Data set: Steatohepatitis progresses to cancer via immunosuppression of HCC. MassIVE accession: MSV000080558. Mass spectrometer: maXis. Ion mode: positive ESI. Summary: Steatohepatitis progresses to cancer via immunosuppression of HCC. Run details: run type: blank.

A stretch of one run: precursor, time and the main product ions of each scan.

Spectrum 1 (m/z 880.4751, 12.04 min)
104.108 / 8.46%
184.074 / 7.18%
267.989 / 5.00%
305.982 / 56.69%
306.974 / 11.54%
307.982 / 7.05%
459.261 / 4.36%
482.255 / 4.23%
878.494 / 8.84%
880.480 / 100.00%

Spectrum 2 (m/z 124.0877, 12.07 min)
83.062 / 2.42%
124.088 / 100.00%

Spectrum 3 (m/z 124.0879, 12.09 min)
81.037 / 2.69%
84.057 / 1.85%
122.026 / 2.02%
124.088 / 100.00%

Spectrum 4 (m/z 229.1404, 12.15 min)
119.972 / 14.69%
129.973 / 6.99%
174.105 / 8.39%
184.891 / 5.59%
186.950 / 6.99%
189.120 / 5.59%
200.967 / 6.29%
212.123 / 6.29%
229.141 / 100.00%

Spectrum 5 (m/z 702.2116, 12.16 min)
281.050 / 41.43%
285.008 / 44.65%
297.084 / 51.76%
299.063 / 68.95%
355.069 / 100.00%
359.028 / 64.40%
371.099 / 79.59%
373.092 / 48.22%
429.087 / 49.51%
445.121 / 77.34%

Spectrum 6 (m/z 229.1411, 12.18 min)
117.069 / 9.92%
142.938 / 11.98%
167.062 / 8.68%
181.978 / 28.10%
184.891 / 8.68%
186.963 / 10.74%
189.105 / 6.61%
208.914 / 10.33%
211.124 / 13.22%
229.140 / 100.00%

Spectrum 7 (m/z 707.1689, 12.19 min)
184.072 / 39.77%
299.059 / 9.88%
371.096 / 8.78%
372.108 / 16.19%
373.099 / 13.44%
431.079 / 10.70%
439.212 / 8.92%
495.262 / 15.22%
607.387 / 16.60%
707.170 / 100.00%

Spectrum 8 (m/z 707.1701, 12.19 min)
184.075 / 16.08%
223.067 / 11.69%
285.001 / 15.91%
297.085 / 13.48%
355.068 / 20.62%
371.099 / 15.10%
372.100 / 11.69%
373.097 / 15.75%
447.116 / 20.29%
707.169 / 100.00%

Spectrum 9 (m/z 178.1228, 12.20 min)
137.104 / 10.51%
178.123 / 100.00%

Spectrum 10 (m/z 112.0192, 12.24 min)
88.007 / 21.97%
97.010 / 61.52%
98.008 / 29.66%
100.010 / 17.03%
101.016 / 17.58%
106.016 / 100.00%
107.012 / 8.79%
109.018 / 42.31%
110.017 / 28.56%

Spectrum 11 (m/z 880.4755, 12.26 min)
187.167 / 4.94%
303.983 / 12.07%
305.979 / 100.00%
306.983 / 18.38%
307.984 / 7.14%
465.265 / 5.49%
502.325 / 6.17%
626.239 / 6.31%
876.442 / 6.72%
880.480 / 61.04%

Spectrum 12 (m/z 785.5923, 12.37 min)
146.980 / 4.40%
184.073 / 100.00%
185.075 / 5.62%
781.555 / 7.75%
782.564 / 14.07%
785.591 / 18.63%

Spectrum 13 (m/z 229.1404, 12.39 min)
106.065 / 5.35%
146.959 / 4.97%
148.094 / 4.97%
163.969 / 4.02%
164.960 / 6.31%
181.973 / 11.28%
184.885 / 5.35%
189.113 / 9.18%
190.104 / 8.61%
229.141 / 100.00%

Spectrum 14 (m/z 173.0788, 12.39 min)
126.972 / 4.87%
130.062 / 23.71%
173.079 / 100.00%

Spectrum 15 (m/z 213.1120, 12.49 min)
83.088 / 9.33%
119.062 / 9.33%
130.086 / 10.45%
166.981 / 7.46%
167.110 / 7.84%
173.077 / 8.21%
213.110 / 100.00%

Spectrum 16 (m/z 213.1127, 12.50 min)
115.965 / 12.94%
145.045 / 16.92%
167.952 / 13.93%
168.823 / 17.91%
174.100 / 12.44%
198.093 / 14.43%
213.112 / 100.00%

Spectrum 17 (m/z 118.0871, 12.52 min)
116.971 / 5.98%
117.025 / 11.63%
117.961 / 15.10%
117.981 / 3.46%
118.067 / 8.81%
118.087 / 100.00%

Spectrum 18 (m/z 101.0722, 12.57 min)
83.052 / 4.60%
101.072 / 100.00%

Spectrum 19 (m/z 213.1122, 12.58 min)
174.095 / 8.21%
213.112 / 100.00%

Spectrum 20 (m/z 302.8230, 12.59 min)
88.077 / 34.47%
162.902 / 100.00%
162.993 / 43.12%
178.167 / 58.64%
180.918 / 48.27%
184.885 / 37.94%
279.910 / 46.56%
284.815 / 44.82%
286.902 / 41.38%
301.088 / 39.65%

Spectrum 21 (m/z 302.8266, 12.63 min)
80.949 / 90.91%
81.048 / 86.36%
132.088 / 52.30%
159.086 / 56.84%
162.903 / 54.55%
177.009 / 65.93%
255.904 / 63.64%
261.887 / 54.55%
278.891 / 50.00%
301.163 / 100.00%

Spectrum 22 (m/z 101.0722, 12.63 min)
100.077 / 7.42%
100.118 / 5.28%
101.035 / 3.14%
101.072 / 100.00%

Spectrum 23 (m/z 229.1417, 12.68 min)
90.979 / 5.83%
118.087 / 6.76%
129.972 / 13.28%
145.955 / 6.76%
148.087 / 6.06%
163.971 / 5.83%
184.893 / 11.19%
189.120 / 10.25%
211.138 / 6.06%
229.139 / 100.00%

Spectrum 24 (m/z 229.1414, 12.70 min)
124.091 / 6.70%
129.967 / 4.46%
145.954 / 16.74%
150.104 / 5.58%
170.954 / 4.69%
181.972 / 4.91%
184.887 / 12.27%
189.113 / 11.83%
190.108 / 5.13%
229.143 / 100.00%

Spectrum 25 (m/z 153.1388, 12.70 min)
112.117 / 8.09%
124.088 / 11.77%
125.112 / 11.03%
135.064 / 8.09%
153.136 / 100.00%

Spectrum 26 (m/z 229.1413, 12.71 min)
112.044 / 3.85%
119.986 / 5.35%
129.975 / 5.18%
181.975 / 2.84%
186.984 / 5.85%
189.114 / 5.18%
190.902 / 3.68%
211.119 / 4.01%
213.112 / 7.69%
229.141 / 100.00%

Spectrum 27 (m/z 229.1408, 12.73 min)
115.955 / 4.17%
119.977 / 14.12%
149.089 / 3.47%
163.961 / 9.03%
181.977 / 4.63%
183.926 / 4.86%
184.891 / 8.56%
187.973 / 7.41%
208.913 / 3.70%
229.139 / 100.00%

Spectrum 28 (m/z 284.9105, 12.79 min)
216.975 / 10.77%
228.785 / 14.23%
233.904 / 46.92%
238.881 / 21.53%
243.881 / 15.77%
256.890 / 28.08%
261.896 / 100.00%
263.884 / 15.00%
279.907 / 48.85%
281.900 / 31.15%

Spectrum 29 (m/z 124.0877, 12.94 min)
118.973 / 1.30%
124.088 / 100.00%

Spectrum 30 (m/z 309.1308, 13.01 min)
82.945 / 11.49%
109.095 / 8.81%
123.008 / 8.81%
168.040 / 9.58%
190.119 / 7.66%
243.853 / 15.32%
250.076 / 9.96%
307.154 / 19.54%
307.222 / 18.77%
309.135 / 100.00%

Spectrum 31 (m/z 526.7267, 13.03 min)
89.062 / 11.49%
161.017 / 10.56%
184.896 / 14.28%
190.901 / 100.00%
191.902 / 10.87%
243.174 / 12.11%
392.890 / 12.73%
407.145 / 10.56%
409.827 / 11.18%
523.605 / 28.56%

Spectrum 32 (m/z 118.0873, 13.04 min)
108.964 / 13.00%
118.085 / 100.00%

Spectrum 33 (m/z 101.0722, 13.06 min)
89.003 / 4.48%
101.072 / 100.00%

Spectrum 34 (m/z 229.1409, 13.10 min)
107.061 / 5.09%
135.970 / 5.09%
141.982 / 4.87%
149.079 / 4.64%
163.964 / 5.31%
183.968 / 6.41%
184.884 / 10.62%
186.972 / 5.75%
189.117 / 6.86%
229.142 / 100.00%

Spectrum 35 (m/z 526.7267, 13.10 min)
80.950 / 13.89%
190.900 / 100.00%
208.911 / 19.45%
324.895 / 9.72%
347.776 / 10.65%
401.106 / 10.19%
458.722 / 9.72%
523.607 / 26.86%
524.357 / 13.43%
524.597 / 12.50%

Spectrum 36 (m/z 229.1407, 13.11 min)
82.945 / 8.16%
116.973 / 8.16%
127.975 / 7.29%
135.969 / 6.71%
145.951 / 8.16%
154.057 / 6.71%
161.016 / 9.62%
184.890 / 8.16%
206.985 / 10.78%
229.140 / 100.00%

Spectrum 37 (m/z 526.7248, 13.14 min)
93.072 / 14.67%
163.147 / 13.76%
184.887 / 13.76%
190.901 / 100.00%
208.913 / 45.41%
217.087 / 14.22%
226.951 / 20.18%
360.158 / 14.67%
405.121 / 15.60%
523.610 / 20.64%

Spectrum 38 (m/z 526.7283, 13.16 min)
155.017 / 8.12%
182.971 / 8.44%
188.912 / 9.09%
190.902 / 100.00%
208.916 / 24.02%
357.036 / 9.09%
474.990 / 8.76%
479.164 / 8.12%
523.609 / 36.04%
524.609 / 11.36%

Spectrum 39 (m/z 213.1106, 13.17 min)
205.764 / 5.45%
213.113 / 100.00%

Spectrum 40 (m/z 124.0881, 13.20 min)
83.063 / 1.63%
124.088 / 100.00%

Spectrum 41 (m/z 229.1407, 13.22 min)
103.963 / 3.76%
119.975 / 10.10%
146.953 / 5.16%
147.953 / 5.63%
164.967 / 3.52%
181.974 / 7.75%
184.889 / 11.27%
188.852 / 5.16%
188.903 / 5.63%
229.142 / 100.00%

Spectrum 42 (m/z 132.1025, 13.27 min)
86.099 / 100.00%
97.010 / 5.63%
98.008 / 5.30%
109.021 / 4.50%
111.020 / 8.84%
121.967 / 10.45%
132.104 / 55.62%

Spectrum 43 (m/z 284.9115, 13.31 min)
80.949 / 28.15%
216.155 / 17.48%
218.923 / 25.24%
228.895 / 24.76%
233.895 / 48.54%
243.887 / 55.81%
261.894 / 100.00%
267.150 / 20.39%
279.906 / 17.48%
280.909 / 23.30%

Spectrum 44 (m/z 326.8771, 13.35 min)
90.979 / 96.44%
158.965 / 36.16%
220.864 / 23.66%
230.877 / 22.33%
243.886 / 21.88%
261.895 / 100.00%
263.888 / 46.88%
279.895 / 46.88%
281.905 / 20.53%
284.910 / 20.98%

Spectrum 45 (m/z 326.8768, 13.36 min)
90.979 / 100.00%
158.961 / 19.13%
230.890 / 30.32%
245.886 / 16.97%
254.238 / 15.53%
261.895 / 67.87%
262.899 / 27.81%
279.905 / 22.74%
280.907 / 20.21%
284.912 / 31.05%

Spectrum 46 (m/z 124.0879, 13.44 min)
108.931 / 2.24%
124.088 / 100.00%

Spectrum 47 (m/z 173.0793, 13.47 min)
116.972 / 6.70%
130.062 / 15.14%
173.078 / 100.00%

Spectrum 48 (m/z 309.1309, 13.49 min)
80.948 / 10.03%
90.978 / 9.03%
101.077 / 15.38%
140.907 / 21.40%
140.972 / 8.03%
167.072 / 11.37%
245.064 / 8.03%
264.001 / 8.70%
307.171 / 11.37%
309.132 / 100.00%

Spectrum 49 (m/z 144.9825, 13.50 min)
104.046 / 11.28%
117.979 / 4.69%
121.967 / 96.09%
131.961 / 16.60%
144.983 / 100.00%

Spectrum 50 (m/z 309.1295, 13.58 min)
80.950 / 8.96%
162.905 / 5.19%
176.063 / 15.10%
222.978 / 9.91%
226.963 / 6.13%
235.995 / 8.02%
262.157 / 11.32%
271.176 / 8.49%
307.109 / 9.91%
309.126 / 100.00%

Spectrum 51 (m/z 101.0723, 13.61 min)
100.079 / 10.88%
100.111 / 5.44%
101.072 / 100.00%
101.110 / 3.40%

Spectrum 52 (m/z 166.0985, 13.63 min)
81.073 / 14.47%
82.067 / 11.85%
83.058 / 9.21%
91.057 / 18.43%
124.087 / 100.00%
150.073 / 17.10%
166.101 / 91.45%

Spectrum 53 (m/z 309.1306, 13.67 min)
80.950 / 16.35%
82.945 / 9.34%
162.995 / 8.95%
184.892 / 10.89%
240.963 / 9.34%
242.852 / 8.95%
251.142 / 7.01%
270.285 / 9.34%
307.189 / 15.17%
309.133 / 100.00%

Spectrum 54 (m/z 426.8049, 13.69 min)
90.978 / 97.02%
132.997 / 24.62%
153.068 / 19.40%
158.968 / 17.16%
175.006 / 18.65%
200.064 / 20.90%
242.847 / 17.91%
258.812 / 17.16%
276.906 / 19.40%
425.284 / 100.00%

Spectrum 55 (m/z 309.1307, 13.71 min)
80.951 / 16.31%
90.980 / 10.30%
101.070 / 15.03%
107.966 / 11.16%
170.016 / 11.16%
175.038 / 11.16%
196.064 / 10.30%
288.108 / 13.31%
307.064 / 18.46%
309.134 / 100.00%

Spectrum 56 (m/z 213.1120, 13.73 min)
130.083 / 9.52%
195.120 / 8.33%
213.111 / 100.00%

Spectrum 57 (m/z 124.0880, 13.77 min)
80.053 / 1.09%
107.062 / 1.34%
124.088 / 100.00%

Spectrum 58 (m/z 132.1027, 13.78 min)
86.082 / 7.12%
86.099 / 54.20%
87.103 / 9.42%
88.006 / 14.76%
89.004 / 16.03%
90.972 / 5.34%
93.956 / 5.60%
98.009 / 9.16%
121.966 / 15.53%
132.104 / 100.00%

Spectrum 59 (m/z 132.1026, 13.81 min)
86.098 / 100.00%
88.007 / 6.01%
90.985 / 9.87%
111.022 / 6.22%
117.958 / 6.01%
121.966 / 12.02%
132.104 / 81.35%

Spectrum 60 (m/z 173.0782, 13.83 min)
150.977 / 12.19%
156.139 / 8.60%
157.076 / 8.96%
173.078 / 100.00%

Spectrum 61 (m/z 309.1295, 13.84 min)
82.949 / 6.19%
123.048 / 10.83%
184.894 / 6.19%
230.889 / 5.41%
239.968 / 6.45%
240.966 / 11.60%
275.200 / 5.67%
307.142 / 7.73%
307.285 / 7.21%
309.130 / 100.00%

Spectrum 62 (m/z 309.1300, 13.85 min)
80.950 / 14.53%
144.142 / 10.25%
162.996 / 10.25%
175.960 / 20.94%
184.889 / 18.80%
186.093 / 13.24%
243.848 / 11.11%
267.137 / 16.66%
270.000 / 9.40%
309.134 / 100.00%

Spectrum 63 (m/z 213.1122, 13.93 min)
107.060 / 8.46%
124.075 / 7.86%
130.090 / 9.06%
170.968 / 7.25%
196.095 / 3.93%
211.123 / 4.83%
213.112 / 100.00%

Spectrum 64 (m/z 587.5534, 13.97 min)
135.002 / 4.10%
154.057 / 4.50%
190.898 / 4.10%
226.948 / 4.63%
284.810 / 4.10%
311.302 / 4.23%
316.840 / 5.29%
536.004 / 5.55%
585.867 / 4.23%
587.552 / 100.00%

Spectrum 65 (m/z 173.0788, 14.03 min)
153.934 / 8.39%
173.078 / 100.00%

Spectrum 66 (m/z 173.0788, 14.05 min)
130.058 / 13.43%
147.094 / 6.87%
148.924 / 4.78%
169.200 / 4.18%
173.078 / 100.00%

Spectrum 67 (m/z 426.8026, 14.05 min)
90.979 / 100.00%
108.988 / 9.22%
158.961 / 7.38%
184.891 / 9.22%
261.036 / 9.59%
380.973 / 8.12%
417.009 / 18.44%
424.455 / 9.22%
425.215 / 18.08%
425.296 / 23.99%

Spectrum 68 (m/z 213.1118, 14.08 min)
147.005 / 8.97%
177.111 / 11.11%
194.865 / 10.25%
213.113 / 100.00%

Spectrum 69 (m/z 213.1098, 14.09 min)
130.090 / 13.54%
133.089 / 9.17%
166.105 / 7.86%
175.941 / 5.68%
195.123 / 6.55%
198.122 / 7.42%
213.111 / 100.00%

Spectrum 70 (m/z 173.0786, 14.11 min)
130.062 / 13.05%
131.066 / 4.89%
132.085 / 8.15%
157.080 / 6.52%
173.080 / 100.00%

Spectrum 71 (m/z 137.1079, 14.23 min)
103.641 / 8.95%
137.108 / 100.00%

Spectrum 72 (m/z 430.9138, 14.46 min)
90.980 / 18.12%
132.992 / 12.83%
158.965 / 9.06%
184.889 / 11.70%
226.951 / 100.00%
260.913 / 10.19%
260.947 / 8.68%
262.945 / 9.44%
345.881 / 9.44%
362.929 / 20.75%

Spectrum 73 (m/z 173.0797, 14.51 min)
90.976 / 10.50%
134.152 / 7.00%
144.105 / 11.50%
173.080 / 100.00%

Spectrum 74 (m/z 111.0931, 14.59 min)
97.010 / 47.44%
101.000 / 11.96%
106.016 / 25.63%
111.093 / 100.00%

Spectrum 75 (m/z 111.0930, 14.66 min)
88.008 / 21.61%
97.012 / 27.12%
98.010 / 17.48%
100.015 / 11.59%
101.013 / 4.91%
106.017 / 17.48%
109.018 / 5.89%
109.079 / 6.29%
109.108 / 5.30%
111.094 / 100.00%

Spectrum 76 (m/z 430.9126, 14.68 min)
90.979 / 14.45%
158.965 / 21.91%
184.895 / 13.53%
200.997 / 6.29%
226.949 / 100.00%
288.701 / 6.99%
375.355 / 6.52%
383.255 / 10.25%
400.867 / 6.76%
414.775 / 8.62%

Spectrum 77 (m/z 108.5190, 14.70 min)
88.009 / 23.43%
89.000 / 32.42%
97.010 / 52.25%
97.949 / 23.43%
98.015 / 100.00%
99.009 / 39.65%
106.016 / 27.03%

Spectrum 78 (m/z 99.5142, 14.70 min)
88.006 / 46.36%
89.004 / 9.94%
97.012 / 100.00%
98.009 / 21.85%

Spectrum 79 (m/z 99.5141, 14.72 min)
79.004 / 4.84%
87.008 / 5.54%
88.007 / 49.17%
89.004 / 6.63%
96.011 / 7.97%
97.011 / 100.00%
98.009 / 23.96%

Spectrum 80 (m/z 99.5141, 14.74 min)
78.003 / 5.80%
79.001 / 5.63%
83.999 / 4.50%
87.007 / 47.09%
88.006 / 44.51%
89.006 / 9.18%
92.951 / 4.50%
96.011 / 47.88%
97.011 / 100.00%
98.010 / 19.23%

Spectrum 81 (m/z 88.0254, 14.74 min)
78.001 / 96.31%
85.993 / 100.00%
86.010 / 88.92%

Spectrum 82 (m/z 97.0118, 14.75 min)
78.003 / 18.22%
82.999 / 10.41%
86.009 / 19.33%
87.007 / 100.00%
95.016 / 15.62%
97.013 / 12.27%

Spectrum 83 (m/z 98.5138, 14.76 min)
86.008 / 8.87%
87.006 / 97.36%
90.949 / 7.18%
96.011 / 100.00%
97.012 / 15.21%

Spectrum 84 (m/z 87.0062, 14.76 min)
86.009 / 100.00%
86.101 / 13.73%
87.006 / 33.86%
87.055 / 4.47%

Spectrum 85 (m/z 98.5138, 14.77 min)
78.001 / 6.21%
86.008 / 6.52%
87.006 / 100.00%
95.015 / 5.34%
96.011 / 76.07%
97.010 / 5.89%

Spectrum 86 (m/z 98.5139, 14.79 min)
78.001 / 12.78%
86.009 / 7.63%
87.006 / 100.00%
90.950 / 9.08%
96.011 / 97.46%
97.014 / 4.14%

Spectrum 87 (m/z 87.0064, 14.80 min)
86.008 / 100.00%
86.099 / 9.68%
86.968 / 11.98%
87.006 / 39.62%

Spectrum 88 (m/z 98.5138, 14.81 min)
78.001 / 6.88%
86.009 / 8.11%
87.006 / 92.48%
90.950 / 5.84%
95.013 / 4.81%
96.011 / 100.00%

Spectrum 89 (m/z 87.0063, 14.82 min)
77.004 / 59.36%
87.005 / 100.00%

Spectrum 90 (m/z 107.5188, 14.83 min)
77.003 / 10.91%
84.020 / 9.16%
86.008 / 100.00%
87.007 / 37.67%
93.023 / 21.13%
95.012 / 87.70%
95.052 / 16.20%
96.010 / 18.66%
104.015 / 11.97%
105.035 / 9.86%

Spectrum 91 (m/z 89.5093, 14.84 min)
78.001 / 6.49%
86.009 / 9.62%
87.006 / 100.00%

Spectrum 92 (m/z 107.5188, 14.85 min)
77.006 / 15.11%
82.954 / 8.92%
86.008 / 100.00%
87.006 / 36.04%
89.955 / 10.08%
92.958 / 13.95%
93.021 / 48.83%
95.014 / 34.50%
98.015 / 9.69%
99.950 / 11.24%

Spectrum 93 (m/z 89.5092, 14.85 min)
78.001 / 5.48%
86.009 / 13.07%
87.006 / 100.00%

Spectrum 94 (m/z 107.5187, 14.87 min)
84.087 / 16.93%
86.009 / 100.00%
87.006 / 45.51%
88.028 / 24.34%
93.021 / 32.81%
95.014 / 85.69%
96.011 / 33.86%
98.017 / 43.38%
99.014 / 18.52%
105.014 / 57.13%

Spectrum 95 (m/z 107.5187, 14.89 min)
84.015 / 27.22%
86.008 / 100.00%
93.021 / 42.21%
95.014 / 33.89%
96.012 / 47.22%

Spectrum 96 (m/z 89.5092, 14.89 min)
78.001 / 5.80%
86.009 / 7.32%
87.006 / 100.00%

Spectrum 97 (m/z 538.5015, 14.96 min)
327.141 / 17.16%
335.171 / 25.32%
433.936 / 18.46%
460.776 / 15.88%
498.488 / 22.74%
505.911 / 21.89%
507.503 / 23.18%
509.998 / 100.00%
519.007 / 69.53%
522.218 / 18.03%

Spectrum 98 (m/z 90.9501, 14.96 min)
78.001 / 4.84%
87.007 / 100.00%
90.950 / 19.52%

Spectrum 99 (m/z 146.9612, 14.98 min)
84.964 / 7.23%
90.950 / 8.50%
104.006 / 7.23%
113.966 / 8.14%
114.972 / 7.96%
117.961 / 7.23%
118.972 / 13.02%
121.967 / 100.00%
122.020 / 24.77%
123.965 / 27.12%

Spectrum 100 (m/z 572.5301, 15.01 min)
385.313 / 15.16%
399.326 / 14.81%
526.504 / 100.00%
527.002 / 44.41%
533.982 / 22.02%
539.500 / 62.11%
539.997 / 18.77%
540.498 / 38.62%
548.508 / 26.71%
549.011 / 24.91%

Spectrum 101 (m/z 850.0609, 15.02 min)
236.956 / 20.46%
247.936 / 18.92%
319.932 / 23.17%
359.948 / 20.85%
451.959 / 38.23%
563.966 / 43.24%
675.966 / 36.30%
675.996 / 28.96%
807.998 / 100.00%
809.017 / 49.80%
